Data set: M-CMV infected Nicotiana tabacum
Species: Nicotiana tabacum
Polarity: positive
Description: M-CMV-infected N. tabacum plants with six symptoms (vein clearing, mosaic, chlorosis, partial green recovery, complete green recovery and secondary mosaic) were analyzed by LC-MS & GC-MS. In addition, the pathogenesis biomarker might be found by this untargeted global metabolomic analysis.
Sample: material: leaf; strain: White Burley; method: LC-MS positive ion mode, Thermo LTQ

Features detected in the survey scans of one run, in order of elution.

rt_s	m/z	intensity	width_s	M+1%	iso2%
101	275.2	6.2e4	2	-	-
101	320.1	2.6e4	2	-	-
101	295.1	2.5e4	10	-	-
101	217.1	1.5e4	11	-	-
101	253.2	1.3e4	5	-	-
102	234.1	3.5e4	3	-	-
102	156.1	2.0e4	2	-	-
102	333.3	1.4e4	2	-	-
102	378.2	1.3e4	3	-	-
102	284.1	1.7e4	3	-	-
103	251.2	1.4e4	2	-	-
103	257.7	1.4e4	4	-	-
104	238.1	4.0e4	2	-	-
104	119.8	2.5e4	2	-	-
104	360.5	1.8e4	2	-	-
104	261.2	1.7e4	3	-	-
104	478.2	1.7e4	3	-	-
104	396.2	1.3e4	7	-	-
104	358.2	5.4e4	2	20	-
104	213.0	4.4e4	2	-	-
104	292.2	2.6e4	2	-	-
104	100.0	2.2e4	2	-	-
104	459.1	1.5e4	2	-	-
104	457.0	1.5e4	2	34	-
104	428.2	1.3e4	3	-	-
104	366.1	5.7e4	2	34	14
105	400.3	2.8e4	2	-	-
105	373.1	2.2e4	5	-	-
105	352.2	5.8e4	3	24	13
105	383.2	3.9e4	2	27	10
105	392.1	1.8e4	5	-	-
105	361.3	1.3e4	5	-	-
106	403.7	2.8e4	2	25	-
106	390.6	1.8e4	2	-	-
106	275.2	6.6e4	1	24	-
106	287.2	5.6e4	3	26	-
106	200.1	5.5e4	3	-	-
106	262.1	4.6e4	2	17	-
106	789.6	4.0e4	2	54	12
106	539.0	1.6e4	3	19	-
